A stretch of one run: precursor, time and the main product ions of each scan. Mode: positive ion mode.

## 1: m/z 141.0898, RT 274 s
141.0890 = 1000 | 109.0603 = 616 | 81.0652 = 510 | 132.9662 = 59 | 98.0573 = 50 | 90.9402 = 45 | 123.1175 = 36

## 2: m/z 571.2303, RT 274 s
571.2299 = 1000 | 323.1760 = 305 | 159.1151 = 272 | 117.0655 = 113 | 324.1806 = 66 | 147.0540 = 55 | 177.1289 = 44 | 127.0366 = 35 | 131.0829 = 29 | 160.1208 = 24 | 305.1660 = 19 | 201.1275 = 18 | 145.0457 = 18 | 183.1177 = 16 | 408.1758 = 16 | 147.1159 = 16 | 99.0427 = 15 | 569.2994 = 15

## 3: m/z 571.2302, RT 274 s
571.2302 = 1000 | 323.1757 = 287 | 159.1158 = 266 | 177.1263 = 76 | 117.0674 = 63 | 324.1829 = 59 | 569.2952 = 37 | 305.1666 = 36 | 147.0545 = 34 | 160.1197 = 34 | 127.0367 = 21 | 389.1630 = 17 | 527.2405 = 15 | 115.0498 = 14 | 231.0483 = 13 | 178.1316 = 12

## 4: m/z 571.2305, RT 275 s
571.2302 = 1000 | 323.1762 = 270 | 569.2955 = 219 | 159.1153 = 193 | 177.1267 = 87 | 324.1786 = 62 | 147.0547 = 56 | 117.0680 = 55 | 160.1181 = 47 | 127.0372 = 31 | 305.1671 = 26 | 131.0844 = 22 | 115.0515 = 21 | 325.1838 = 18 | 201.1258 = 18 | 231.1142 = 16 | 97.0252 = 15 | 85.0248 = 15

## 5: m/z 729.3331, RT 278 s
729.3381 = 1000 | 567.2806 = 207 | 496.1523 = 117 | 628.3809 = 111 | 347.1089 = 102 | 452.2573 = 96 | 541.2743 = 96 | 163.0373 = 93 | 135.1154 = 90 | 673.3617 = 87 | 271.0787 = 84 | 466.3626 = 84 | 133.0844 = 81 | 232.0721 = 81 | 451.8290 = 81 | 647.2670 = 81 | 263.0285 = 78 | 413.1752 = 78

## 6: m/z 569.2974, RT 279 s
569.2930 = 1000 | 323.1792 = 77 | 117.0515 = 66 | 567.2866 = 57 | 427.2204 = 56 | 457.2113 = 56 | 454.2030 = 55 | 225.0235 = 52 | 130.9933 = 49 | 143.0844 = 46 | 331.0810 = 46 | 463.1514 = 44 | 357.1239 = 43 | 530.1478 = 43 | 471.2032 = 41 | 527.0083 = 41 | 551.5097 = 41 | 479.2557 = 40

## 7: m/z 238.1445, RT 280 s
238.1450 = 1000 | 178.1235 = 462 | 179.1253 = 233 | 210.1002 = 109 | 102.9438 = 94 | 133.0984 = 83 | 148.1216 = 75 | 171.0942 = 75 | 219.0566 = 75 | 195.0166 = 71 | 141.9456 = 64 | 165.1239 = 49 | 223.1649 = 41 | 236.1505 = 41

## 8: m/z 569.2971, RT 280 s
569.2983 = 1000 | 471.2264 = 158 | 526.5107 = 105 | 566.2272 = 94 | 271.0502 = 77 | 242.0912 = 75 | 316.0814 = 75 | 327.1731 = 69 | 561.8149 = 64 | 117.0713 = 62 | 162.9979 = 62 | 134.0938 = 60 | 219.0632 = 60 | 362.0810 = 60 | 289.0409 = 58 | 322.2335 = 56 | 440.2838 = 56 | 259.0757 = 54

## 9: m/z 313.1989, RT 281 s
313.1997 = 1000 | 131.0477 = 194 | 121.0988 = 80 | 277.1845 = 80 | 163.1033 = 77 | 201.1620 = 63 | 249.1913 = 63 | 195.0207 = 60 | 267.9766 = 57 | 149.0530 = 54 | 182.1094 = 46 | 311.1824 = 46

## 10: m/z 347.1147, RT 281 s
347.1142 = 1000 | 197.0453 = 712 | 198.0471 = 203 | 177.0545 = 176 | 138.9945 = 103 | 345.1975 = 103 | 204.9376 = 96 | 262.0715 = 92 | 279.9229 = 92 | 208.0430 = 80 | 196.0363 = 77 | 182.0200 = 73 | 265.1100 = 73 | 226.8969 = 65 | 315.1985 = 65 | 276.2087 = 61 | 279.0912 = 57 | 245.1163 = 50

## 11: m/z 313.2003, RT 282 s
313.2005 = 1000 | 177.1131 = 84 | 311.2539 = 74 | 121.0626 = 63 | 295.1203 = 63 | 114.1326 = 55 | 145.0491 = 43 | 236.9818 = 43 | 278.9644 = 43 | 275.1233 = 41 | 268.0918 = 39 | 287.0644 = 39 | 178.9727 = 37 | 149.0555 = 35 | 167.0217 = 35 | 215.1015 = 35 | 311.1716 = 33 | 293.1370 = 29

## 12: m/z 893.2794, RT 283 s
443.1360 = 1000 | 346.0692 = 524 | 345.0604 = 344 | 444.1382 = 334 | 145.0463 = 257 | 127.0413 = 141 | 347.0728 = 106 | 346.0385 = 102 | 397.1187 = 96 | 893.2773 = 81 | 697.5956 = 69 | 754.5708 = 67 | 123.0510 = 65 | 461.0738 = 65 | 558.8413 = 63 | 656.2968 = 63 | 351.0854 = 61 | 115.0326 = 59

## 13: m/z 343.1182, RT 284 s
343.1205 = 1000 | 299.0955 = 185 | 314.0769 = 171 | 327.0925 = 164 | 328.1043 = 90 | 286.0980 = 74 | 285.0639 = 70 | 261.0136 = 69 | 312.0614 = 69 | 159.1140 = 65 | 313.0067 = 63 | 165.0577 = 57 | 227.0680 = 57 | 169.0012 = 50 | 193.1177 = 50 | 324.8832 = 46 | 195.0092 = 44 | 230.9781 = 44

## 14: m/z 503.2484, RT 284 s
175.1354 = 1000 | 117.0883 = 730 | 233.1740 = 722 | 237.1807 = 644 | 484.3436 = 591 | 381.2265 = 522 | 235.0307 = 391 | 503.2439 = 383 | 309.9983 = 356 | 263.0534 = 330 | 485.2328 = 330 | 467.2325 = 313 | 486.7660 = 304 | 261.2626 = 296 | 245.1617 = 287 | 342.0934 = 287 | 254.1899 = 278 | 265.1840 = 261

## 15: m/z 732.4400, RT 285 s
729.3238 = 1000 | 730.3396 = 622 | 467.3608 = 249 | 449.3377 = 146 | 283.1851 = 143 | 316.8174 = 93 | 468.3951 = 93 | 482.9480 = 93 | 89.0552 = 90 | 293.1096 = 90 | 285.0933 = 87 | 133.0824 = 85 | 449.3791 = 79 | 517.2993 = 79 | 150.0619 = 77 | 564.2327 = 77 | 557.3177 = 71 | 197.1464 = 69

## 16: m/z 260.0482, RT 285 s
225.0415 = 1000 | 224.0641 = 705 | 223.0645 = 501 | 226.0445 = 388 | 227.0394 = 182 | 227.0238 = 169 | 195.0347 = 165 | 210.0096 = 150 | 186.0335 = 140 | 208.0337 = 117 | 158.0232 = 113 | 209.0112 = 105 | 208.9794 = 89 | 243.0120 = 87 | 158.0552 = 76 | 249.0720 = 76 | 215.0257 = 70 | 228.0211 = 60

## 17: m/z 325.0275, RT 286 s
315.0423 = 1000 | 297.0273 = 393 | 297.0505 = 209 | 167.0028 = 201 | 317.0134 = 171 | 177.0294 = 128 | 233.1590 = 128 | 202.1038 = 120 | 148.9918 = 111 | 281.0002 = 111 | 225.0476 = 107 | 263.9916 = 103 | 123.1135 = 98 | 279.0251 = 90 | 299.0065 = 90 | 150.9735 = 85 | 262.9987 = 85 | 264.9785 = 85

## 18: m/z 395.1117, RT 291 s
395.1118 = 1000 | 365.0639 = 108 | 366.0670 = 24 | 380.0878 = 21 | 381.0918 = 18 | 374.1663 = 12 | 379.0781 = 10 | 319.0783 = 9 | 157.1030 = 8 | 383.0657 = 7 | 283.1564 = 7 | 364.0733 = 7 | 383.0889 = 7 | 167.1378 = 6 | 281.0468 = 6 | 348.9268 = 6 | 393.2108 = 5

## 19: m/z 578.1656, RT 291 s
578.1628 = 1000 | 386.0886 = 480 | 371.0547 = 327 | 315.0882 = 177 | 380.0698 = 146 | 343.0858 = 123 | 372.0492 = 123 | 410.1198 = 102 | 377.0828 = 95 | 257.1905 = 91 | 576.4163 = 84 | 379.0823 = 79 | 467.1079 = 79 | 239.9923 = 74 | 358.1002 = 74 | 478.0458 = 67 | 119.0871 = 63 | 320.0997 = 62

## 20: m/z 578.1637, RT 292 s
578.1667 = 1000 | 371.0652 = 256 | 259.2073 = 199 | 351.2525 = 138 | 275.2019 = 111 | 395.1037 = 111 | 223.0903 = 104 | 268.0945 = 104 | 367.2341 = 104 | 386.0907 = 102 | 362.0539 = 97 | 282.1347 = 88 | 378.0747 = 81 | 166.0901 = 77 | 194.1183 = 77 | 349.2410 = 75 | 352.2657 = 75 | 361.3559 = 75

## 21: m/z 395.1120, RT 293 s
395.1126 = 1000 | 365.0658 = 124 | 380.0889 = 66 | 393.2734 = 20 | 155.0995 = 18 | 341.0991 = 18 | 347.7730 = 17 | 136.0612 = 17 | 357.0302 = 17 | 372.0737 = 17 | 161.0004 = 15 | 189.0294 = 15 | 364.0858 = 14 | 197.1002 = 13 | 232.0554 = 13 | 364.9166 = 13 | 393.2132 = 12 | 233.0770 = 11

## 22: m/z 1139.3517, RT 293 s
395.1125 = 1000 | 767.2336 = 248 | 396.1157 = 199 | 768.2344 = 111 | 365.0666 = 50

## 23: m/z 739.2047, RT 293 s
395.1117 = 1000 | 365.1001 = 421 | 396.1163 = 241 | 366.1058 = 96 | 397.1156 = 53

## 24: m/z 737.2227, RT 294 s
395.1118 = 1000 | 365.1016 = 363 | 396.1182 = 177 | 366.1039 = 97

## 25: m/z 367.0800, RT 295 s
367.0813 = 1000 | 365.1016 = 112 | 357.1577 = 86 | 201.0362 = 75 | 197.0480 = 72 | 218.0775 = 72 | 230.0729 = 68 | 316.0461 = 66 | 142.0620 = 59 | 185.0074 = 59 | 119.0820 = 57 | 243.1120 = 55 | 275.2072 = 53 | 278.9733 = 53 | 365.1888 = 53 | 189.1176 = 50 | 115.0699 = 48 | 121.0984 = 48

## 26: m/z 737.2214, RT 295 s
395.1104 = 1000 | 365.0989 = 723 | 397.1280 = 223 | 396.1159 = 171 | 366.1080 = 149 | 294.0511 = 67 | 335.0604 = 67 | 367.0826 = 59 | 395.1592 = 54 | 389.1302 = 48 | 380.0910 = 46 | 350.0761 = 43 | 516.1961 = 43 | 572.7891 = 43 | 627.9307 = 43 | 703.0759 = 43 | 365.1422 = 42 | 415.1372 = 40

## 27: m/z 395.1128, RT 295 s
395.1146 = 1000 | 393.2304 = 175 | 330.0699 = 143 | 365.0675 = 102 | 366.0760 = 89 | 147.0119 = 76 | 213.0683 = 67 | 393.1502 = 61 | 188.9816 = 57 | 369.7529 = 57 | 233.0436 = 51 | 392.9141 = 51 | 133.0961 = 48 | 296.0937 = 35

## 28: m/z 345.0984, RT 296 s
345.0996 = 1000 | 330.0726 = 368 | 313.0724 = 310 | 312.0636 = 296 | 343.1193 = 288 | 284.0712 = 152 | 285.0748 = 85 | 314.0758 = 78 | 328.0974 = 78 | 331.0768 = 54 | 329.0758 = 53 | 148.0476 = 38 | 297.0483 = 37 | 256.0709 = 32 | 315.0697 = 32 | 258.0569 = 32 | 168.0031 = 29 | 287.0547 = 29

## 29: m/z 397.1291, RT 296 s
397.1315 = 1000 | 395.1150 = 426 | 318.9978 = 110 | 242.9225 = 84 | 359.0668 = 82 | 395.0359 = 73 | 313.1437 = 70 | 320.2518 = 63 | 171.0811 = 61 | 229.0701 = 61 | 325.0244 = 61 | 380.0920 = 61 | 245.7838 = 54 | 262.9754 = 52 | 382.0923 = 49 | 231.0475 = 47 | 233.0481 = 47 | 339.0713 = 47

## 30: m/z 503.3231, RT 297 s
503.3246 = 1000 | 233.1760 = 48 | 501.3049 = 45 | 401.2286 = 43 | 375.1483 = 38 | 397.1364 = 36 | 380.1270 = 32 | 110.0632 = 28 | 235.1754 = 27 | 218.9435 = 26 | 420.2076 = 26 | 472.7251 = 26 | 303.1635 = 25 | 373.1331 = 25 | 418.0666 = 25 | 411.0031 = 24 | 282.1596 = 23 | 329.0377 = 23

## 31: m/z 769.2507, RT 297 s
395.1107 = 1000 | 397.1251 = 476 | 396.1150 = 253 | 380.1219 = 72 | 398.1308 = 72 | 349.1679 = 62 | 578.1472 = 60 | 735.6777 = 59 | 95.0649 = 53 | 160.9884 = 53 | 308.0956 = 53 | 187.0733 = 49 | 395.2979 = 49 | 398.2967 = 47 | 581.2332 = 47 | 298.1529 = 45 | 381.0295 = 45 | 495.1660 = 45

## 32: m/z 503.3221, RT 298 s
503.3199 = 1000 | 117.0867 = 28 | 233.1632 = 28 | 501.3108 = 28 | 357.1031 = 25 | 289.1068 = 20 | 118.0950 = 19 | 234.1810 = 19 | 239.1692 = 19 | 311.0789 = 19 | 338.1000 = 18 | 483.3602 = 17 | 311.1226 = 17 | 351.0455 = 17 | 445.0314 = 17 | 397.1465 = 16 | 463.1703 = 16 | 368.9712 = 15

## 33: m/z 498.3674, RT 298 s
498.3647 = 1000 | 117.0859 = 752 | 175.1335 = 712 | 233.1781 = 478 | 115.0749 = 381 | 291.2100 = 186 | 483.3625 = 173 | 147.0486 = 159 | 347.2548 = 159 | 309.2271 = 150 | 213.0984 = 146 | 253.0292 = 146 | 175.1667 = 137 | 191.1244 = 137 | 249.1706 = 137 | 145.0255 = 119 | 232.9140 = 119 | 118.0903 = 115

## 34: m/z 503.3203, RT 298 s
503.3200 = 1000 | 501.3246 = 25 | 117.0928 = 23 | 366.9456 = 23 | 436.1683 = 21 | 320.9410 = 21 | 425.3132 = 21 | 271.0289 = 18 | 351.0880 = 18 | 173.1185 = 17 | 255.1803 = 16 | 340.1855 = 16 | 459.5000 = 16 | 178.0972 = 16 | 500.2006 = 15 | 132.0848 = 14 | 289.2208 = 14 | 367.0796 = 13

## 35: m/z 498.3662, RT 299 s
498.3681 = 1000 | 233.1792 = 978 | 117.0882 = 646 | 175.1280 = 526 | 483.3392 = 331 | 291.2146 = 293 | 369.7123 = 293 | 251.1816 = 248 | 482.3547 = 248 | 115.0728 = 241 | 496.3498 = 233 | 496.3002 = 218 | 149.0099 = 203 | 173.1138 = 203 | 280.9556 = 195 | 105.0306 = 188 | 176.1363 = 188 | 193.1452 = 188

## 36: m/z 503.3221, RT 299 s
503.3235 = 1000 | 345.9240 = 22 | 176.1388 = 22 | 177.1328 = 21 | 403.1414 = 20 | 432.0864 = 20 | 456.8531 = 19 | 275.1320 = 18 | 323.1054 = 18 | 390.6781 = 18 | 451.1672 = 18 | 213.2336 = 15 | 438.2560 = 15 | 250.1440 = 15 | 413.2874 = 15 | 501.3700 = 15 | 151.0820 = 14 | 325.1371 = 14

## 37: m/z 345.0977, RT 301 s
345.0987 = 1000 | 312.0608 = 430 | 343.1152 = 384 | 313.0723 = 162 | 314.0704 = 142 | 284.0674 = 116 | 311.0942 = 109 | 224.1211 = 99 | 306.0257 = 99 | 330.0626 = 99 | 250.9562 = 93 | 192.8838 = 89 | 334.0323 = 89 | 239.1934 = 83 | 328.0903 = 79 | 315.0809 = 76 | 343.1904 = 76 | 90.9714 = 73

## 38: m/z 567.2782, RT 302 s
567.2756 = 1000 | 405.6930 = 89 | 525.1207 = 87 | 140.0714 = 82 | 438.1809 = 79 | 395.1440 = 74 | 411.1961 = 74 | 547.3754 = 72 | 287.0082 = 67 | 565.1916 = 67 | 339.2780 = 65 | 257.1541 = 62 | 390.8433 = 62 | 405.2113 = 60 | 499.2123 = 60 | 452.3955 = 57 | 559.1858 = 57 | 117.0505 = 52

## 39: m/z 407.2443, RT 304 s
407.2404 = 1000 | 405.2622 = 137 | 141.0516 = 106 | 362.1305 = 97 | 355.1825 = 94 | 243.1633 = 91 | 217.0912 = 85 | 224.0763 = 85 | 371.0771 = 82 | 365.1803 = 79 | 293.1245 = 73 | 327.1837 = 73 | 351.1953 = 73 | 283.9243 = 67 | 179.0024 = 61 | 229.0571 = 61 | 188.0284 = 58 | 331.1168 = 58

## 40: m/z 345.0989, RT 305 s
345.0995 = 1000 | 330.0741 = 213 | 329.0668 = 91 | 312.0615 = 52 | 331.0824 = 52 | 301.0780 = 46 | 286.0488 = 35 | 131.0894 = 27 | 133.0867 = 27 | 314.0381 = 27 | 287.0572 = 26 | 151.0350 = 20 | 254.1005 = 19 | 258.9703 = 18 | 302.0719 = 18 | 298.0446 = 18 | 261.0845 = 17 | 303.1514 = 17

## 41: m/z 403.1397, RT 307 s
403.1407 = 1000 | 373.0959 = 147 | 387.1075 = 67 | 369.0934 = 43 | 241.0695 = 43 | 388.1155 = 43 | 374.1005 = 24 | 372.1104 = 24 | 389.1184 = 21 | 354.0749 = 20 | 355.0791 = 19 | 341.0714 = 18 | 341.0940 = 17 | 343.0473 = 17 | 345.0895 = 17 | 257.0005 = 17 | 312.0544 = 17 | 330.0724 = 16

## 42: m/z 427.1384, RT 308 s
427.1400 = 1000 | 425.1211 = 376 | 263.0495 = 291 | 395.0768 = 139 | 425.2588 = 117 | 115.0658 = 101 | 339.0585 = 95 | 385.1190 = 95 | 144.0514 = 92 | 353.2169 = 92 | 246.9268 = 82 | 90.0586 = 76 | 299.1467 = 76 | 227.0880 = 73 | 333.1806 = 73 | 380.9649 = 73 | 177.0606 = 63 | 256.9101 = 63

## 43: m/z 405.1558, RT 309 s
405.1565 = 1000 | 241.0723 = 891 | 226.0475 = 156 | 403.1415 = 144 | 191.0698 = 96 | 211.0210 = 74 | 183.0257 = 69 | 242.0667 = 55 | 229.0366 = 49 | 205.0535 = 41

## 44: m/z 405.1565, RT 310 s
241.0726 = 1000 | 405.1566 = 780 | 403.1401 = 413 | 211.0228 = 227 | 183.0251 = 176 | 226.0452 = 168 | 229.0341 = 132 | 184.0292 = 129 | 392.1144 = 116 | 183.0512 = 103 | 327.0838 = 83 | 373.0958 = 80 | 376.1043 = 78 | 233.0202 = 72 | 177.0550 = 62 | 212.0205 = 59 | 387.1070 = 59 | 244.0579 = 57

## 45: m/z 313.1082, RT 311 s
313.1091 = 1000 | 298.0881 = 167 | 269.0836 = 145 | 297.0799 = 124 | 219.1660 = 98 | 143.0933 = 65 | 101.0138 = 55 | 279.2440 = 55 | 282.0489 = 53 | 183.1114 = 51 | 255.0633 = 51 | 293.2123 = 51 | 219.0881 = 49 | 266.1037 = 47 | 126.9827 = 45 | 202.1654 = 45 | 254.0641 = 45 | 179.9340 = 43

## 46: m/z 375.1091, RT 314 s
375.1103 = 1000 | 345.0635 = 397 | 360.0865 = 238 | 373.2579 = 225 | 327.0527 = 196 | 346.0683 = 61 | 328.0547 = 59 | 342.0773 = 45 | 329.0591 = 43 | 301.0302 = 39 | 273.0522 = 33 | 197.0073 = 30 | 314.0885 = 30 | 343.0857 = 28 | 373.1324 = 27 | 299.0473 = 24 | 150.0678 = 22 | 183.0342 = 22

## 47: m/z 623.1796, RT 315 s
623.1833 = 1000 | 401.0727 = 405 | 416.0939 = 100 | 425.1160 = 82 | 593.1375 = 81 | 371.0602 = 77 | 407.0890 = 71 | 409.0861 = 69 | 300.0227 = 45 | 593.6351 = 44 | 410.0830 = 40 | 315.0222 = 38 | 615.6623 = 38 | 616.1741 = 37 | 400.0719 = 35 | 373.1281 = 34 | 392.0691 = 33 | 394.0501 = 32

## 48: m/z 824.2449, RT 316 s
425.1230 = 1000 | 395.0749 = 219 | 426.1262 = 175 | 410.0973 = 86 | 623.1801 = 47

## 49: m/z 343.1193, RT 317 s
343.1194 = 1000 | 313.0722 = 205 | 299.0933 = 70 | 297.0771 = 57 | 285.0766 = 55 | 327.0876 = 55 | 328.0953 = 49 | 282.0893 = 38 | 309.0776 = 33 | 310.0838 = 31 | 281.0815 = 28 | 314.0745 = 28 | 311.0907 = 17 | 311.0572 = 15 | 284.0684 = 12 | 153.0172 = 12 | 253.0871 = 11 | 267.0659 = 10

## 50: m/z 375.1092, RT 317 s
375.1097 = 1000 | 345.0621 = 469 | 373.2547 = 183 | 360.0854 = 97 | 346.0667 = 90 | 327.0533 = 84 | 330.0388 = 75 | 197.0100 = 44 | 328.0536 = 40 | 169.0124 = 37 | 317.0612 = 33 | 342.0692 = 31 | 331.0453 = 31 | 314.0805 = 28 | 227.0575 = 23 | 246.0533 = 22 | 316.0568 = 19 | 303.0459 = 19

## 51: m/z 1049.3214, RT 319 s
365.1007 = 1000 | 707.2072 = 261 | 366.1030 = 207 | 708.2329 = 50 | 367.1004 = 44 | 335.0543 = 44 | 350.0746 = 42

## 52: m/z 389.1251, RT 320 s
389.1255 = 1000 | 331.0821 = 205 | 356.0922 = 115 | 313.0710 = 74 | 374.0990 = 58 | 359.0763 = 52 | 341.0701 = 31 | 328.0984 = 29 | 332.0953 = 26 | 357.0939 = 23 | 355.0822 = 23 | 327.0918 = 22 | 342.0765 = 17 | 373.0902 = 17 | 273.0369 = 16 | 316.0578 = 16 | 301.0466 = 15 | 345.0986 = 15

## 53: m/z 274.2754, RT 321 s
274.2767 = 1000 | 226.0328 = 188 | 241.0566 = 119 | 219.0253 = 102 | 234.0451 = 89 | 245.0037 = 89 | 230.2531 = 60 | 255.0721 = 60 | 102.0905 = 58 | 217.0267 = 58 | 188.0062 = 57 | 196.9981 = 57 | 212.1933 = 55 | 219.0043 = 55 | 191.0099 = 51 | 256.2537 = 47 | 225.0422 = 46 | 234.9490 = 46

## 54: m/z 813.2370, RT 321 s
425.1240 = 1000 | 426.1290 = 299 | 395.0737 = 227 | 411.1041 = 178 | 410.0991 = 85 | 425.0736 = 74 | 391.2422 = 56 | 409.1726 = 53 | 233.0751 = 50 | 652.0939 = 50 | 267.1553 = 46 | 427.1185 = 45 | 448.2342 = 43 | 695.4381 = 43 | 177.0483 = 42 | 167.0697 = 40 | 350.1081 = 40 | 486.2513 = 40

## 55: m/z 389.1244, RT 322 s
389.1254 = 1000 | 331.0843 = 131 | 356.0892 = 103 | 313.0667 = 56 | 374.1035 = 53 | 359.0783 = 43 | 332.0883 = 31 | 328.0909 = 20 | 341.0688 = 19 | 301.0304 = 17 | 357.0913 = 16 | 273.0473 = 14 | 270.0562 = 13 | 316.0629 = 12 | 245.0464 = 10 | 373.0875 = 10 | 314.0754 = 10 | 327.0884 = 10

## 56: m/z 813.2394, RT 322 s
425.1202 = 1000 | 407.2539 = 177 | 426.1286 = 160 | 433.2628 = 128 | 409.1807 = 122 | 391.2054 = 118 | 395.0797 = 111 | 411.1051 = 108 | 389.1363 = 104 | 420.1303 = 101 | 664.0485 = 101 | 759.7625 = 101 | 512.9203 = 97 | 519.2087 = 97 | 618.0497 = 97 | 297.0944 = 94 | 408.2705 = 90 | 424.6653 = 90

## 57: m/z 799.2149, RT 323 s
411.1049 = 1000 | 408.2453 = 460 | 412.1197 = 222 | 409.1837 = 151 | 396.0826 = 131 | 80.9445 = 127 | 89.0493 = 111 | 797.4105 = 111 | 284.0171 = 103 | 391.1441 = 103 | 421.2559 = 99 | 709.2541 = 99 | 772.8042 = 99 | 796.5099 = 99 | 549.3062 = 95 | 796.7731 = 95 | 410.0880 = 91 | 777.2215 = 91

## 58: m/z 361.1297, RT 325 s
361.1313 = 1000 | 197.0448 = 504 | 136.0160 = 291 | 151.0786 = 244 | 191.0691 = 224 | 182.0165 = 209 | 164.0066 = 130 | 206.9837 = 130 | 328.0587 = 122 | 291.0632 = 110 | 301.0964 = 98 | 346.0640 = 94 | 334.0606 = 91 | 342.9227 = 91 | 160.0533 = 87 | 167.0248 = 83 | 161.0241 = 79 | 165.0220 = 79

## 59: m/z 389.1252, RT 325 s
389.1248 = 1000 | 331.0824 = 447 | 356.0866 = 245 | 359.0798 = 127 | 374.1027 = 92 | 360.0859 = 76 | 285.0757 = 75 | 341.0670 = 71 | 373.0912 = 68 | 245.0568 = 62 | 375.1008 = 56 | 313.0661 = 55 | 358.1048 = 47 | 301.0299 = 46 | 314.0680 = 46 | 331.0441 = 45 | 332.0620 = 45 | 288.0856 = 41

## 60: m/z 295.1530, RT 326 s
295.1513 = 1000 | 142.0226 = 185 | 137.1308 = 142 | 249.1513 = 109 | 251.1797 = 106 | 108.0790 = 100 | 131.0146 = 97 | 139.0444 = 91 | 274.1740 = 91 | 90.9729 = 79 | 275.2145 = 79 | 99.0815 = 73 | 93.0602 = 70 | 177.0913 = 70 | 186.0115 = 70 | 151.0755 = 67 | 176.9311 = 67 | 210.1229 = 64

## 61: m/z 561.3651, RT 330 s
561.3636 = 1000 | 320.0564 = 87 | 117.0903 = 79 | 182.0667 = 73 | 456.6899 = 69 | 559.3436 = 67 | 349.2600 = 60 | 339.4169 = 58 | 275.2325 = 56 | 358.9190 = 56 | 434.1609 = 54 | 541.5604 = 54 | 404.9868 = 52 | 100.0786 = 50 | 175.1029 = 50 | 439.0731 = 50 | 471.2396 = 50 | 317.0024 = 46

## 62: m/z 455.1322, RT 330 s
455.1338 = 1000 | 425.0880 = 301 | 440.1020 = 102 | 426.0875 = 64 | 442.1237 = 29 | 410.9782 = 29 | 263.2049 = 28 | 272.2344 = 27 | 149.0963 = 25 | 431.0739 = 23 | 153.1321 = 21 | 293.0881 = 21 | 410.0577 = 21 | 436.6545 = 21 | 172.9533 = 20 | 367.1166 = 20 | 410.0055 = 20 | 250.9421 = 18

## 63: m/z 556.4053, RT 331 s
556.4097 = 1000 | 117.0888 = 941 | 118.0907 = 344 | 455.1399 = 294 | 116.0818 = 260 | 437.0452 = 252 | 268.1028 = 227 | 349.2708 = 227 | 99.0758 = 219 | 397.1143 = 219 | 271.1945 = 210 | 509.2745 = 202 | 544.7519 = 202 | 215.1362 = 193 | 281.9424 = 193 | 288.9202 = 193 | 328.9397 = 193 | 463.3220 = 193

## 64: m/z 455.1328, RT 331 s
455.1344 = 1000 | 425.0874 = 255 | 426.0873 = 82 | 440.1174 = 69 | 441.1205 = 57 | 85.0569 = 28 | 367.0327 = 27 | 177.1189 = 23 | 121.1084 = 21 | 407.0825 = 21 | 342.1725 = 21 | 428.4083 = 21 | 361.1157 = 20 | 433.1617 = 20 | 360.2537 = 19 | 403.0227 = 18 | 374.0168 = 18 | 422.2695 = 18

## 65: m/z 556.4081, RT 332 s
556.4081 = 1000 | 175.1311 = 578 | 233.1725 = 245 | 291.2144 = 149 | 271.1946 = 121 | 101.0543 = 113 | 321.8972 = 106 | 325.0455 = 106 | 458.7116 = 106 | 105.0293 = 99 | 115.0737 = 99 | 231.1493 = 99 | 501.2150 = 99 | 341.9325 = 96 | 516.0772 = 96 | 536.5272 = 96 | 176.1335 = 92 | 408.2607 = 92

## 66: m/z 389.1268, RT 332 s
389.1271 = 1000 | 331.0761 = 228 | 356.0808 = 150 | 332.0856 = 134 | 313.0673 = 119 | 359.0652 = 111 | 288.0600 = 98 | 193.0448 = 69 | 89.0581 = 65 | 255.0445 = 63 | 355.0796 = 58 | 287.0634 = 54 | 377.1158 = 54 | 356.1268 = 52 | 299.0878 = 50 | 343.0866 = 50 | 374.1075 = 48 | 342.0828 = 44

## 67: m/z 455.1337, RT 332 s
455.1351 = 1000 | 425.0887 = 306 | 398.8304 = 122 | 302.9368 = 98 | 425.2012 = 98 | 422.0302 = 95 | 277.0959 = 86 | 424.1870 = 86 | 420.0557 = 83 | 398.0930 = 76 | 265.0260 = 73 | 311.0127 = 73 | 452.2897 = 73 | 204.0652 = 67 | 327.8965 = 67 | 408.9546 = 64 | 357.1700 = 61 | 147.1144 = 58

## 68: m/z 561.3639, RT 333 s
561.3638 = 1000 | 558.6979 = 66 | 541.3954 = 43 | 335.9897 = 38 | 210.0130 = 34 | 210.1193 = 33 | 297.2032 = 33 | 515.1533 = 33 | 321.1260 = 30 | 558.4243 = 29 | 163.0780 = 28 | 232.0950 = 27 | 497.2014 = 27 | 168.9783 = 26 | 233.1815 = 26 | 267.1892 = 25 | 312.9276 = 25 | 467.2224 = 25

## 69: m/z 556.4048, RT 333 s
556.4065 = 1000 | 117.0908 = 626 | 233.1873 = 272 | 175.1348 = 265 | 99.0379 = 245 | 498.2525 = 231 | 523.3122 = 224 | 231.1735 = 204 | 177.1139 = 190 | 202.1046 = 184 | 478.0599 = 184 | 553.1450 = 184 | 271.1125 = 177 | 365.0339 = 163 | 334.1029 = 156 | 440.2100 = 156 | 470.1689 = 156 | 97.0617 = 150

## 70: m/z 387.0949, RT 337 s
387.0902 = 1000 | 299.0887 = 565 | 227.0568 = 548 | 313.0688 = 539 | 356.0873 = 522 | 372.0737 = 409 | 378.0887 = 339 | 359.1131 = 322 | 262.1149 = 296 | 374.1013 = 296 | 298.0415 = 287 | 359.0770 = 261 | 328.0405 = 252 | 341.0685 = 252 | 370.3334 = 252 | 247.1228 = 235 | 285.0374 = 235 | 231.0460 = 226

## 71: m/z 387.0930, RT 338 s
359.0815 = 1000 | 373.0987 = 1000 | 328.1136 = 941 | 331.0832 = 941 | 356.0862 = 921 | 197.9922 = 843 | 372.0679 = 784 | 341.0143 = 706 | 341.0693 = 686 | 249.0930 = 647 | 328.0597 = 647 | 371.0367 = 627 | 270.0615 = 608 | 148.9750 = 569 | 340.0228 = 569 | 359.1208 = 510 | 385.0333 = 431 | 387.0877 = 431

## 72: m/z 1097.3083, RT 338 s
381.0954 = 1000 | 382.0989 = 206 | 739.2069 = 116 | 379.2463 = 108 | 380.2476 = 83

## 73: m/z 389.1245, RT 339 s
389.1259 = 1000 | 356.0889 = 195 | 331.0811 = 149 | 330.1036 = 128 | 359.0880 = 122 | 227.0108 = 119 | 178.0606 = 107 | 270.0551 = 94 | 324.1422 = 94 | 341.0837 = 94 | 244.0684 = 88 | 346.1026 = 85 | 115.0380 = 82 | 227.1848 = 79 | 355.0640 = 79 | 232.0695 = 76 | 345.1082 = 73 | 355.0380 = 73

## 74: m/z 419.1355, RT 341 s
419.1363 = 1000 | 389.0882 = 555 | 361.0929 = 125 | 404.1118 = 101 | 390.0928 = 96 | 328.0594 = 93 | 346.0695 = 58 | 371.0815 = 37 | 331.0420 = 31 | 275.0553 = 30 | 343.0836 = 28 | 386.0933 = 28 | 313.0399 = 26 | 387.1134 = 26 | 347.0755 = 22

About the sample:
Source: Citrus sinensis
Mass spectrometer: maXis 4G
This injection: extract: ethanol (100%); material: leaf
Title: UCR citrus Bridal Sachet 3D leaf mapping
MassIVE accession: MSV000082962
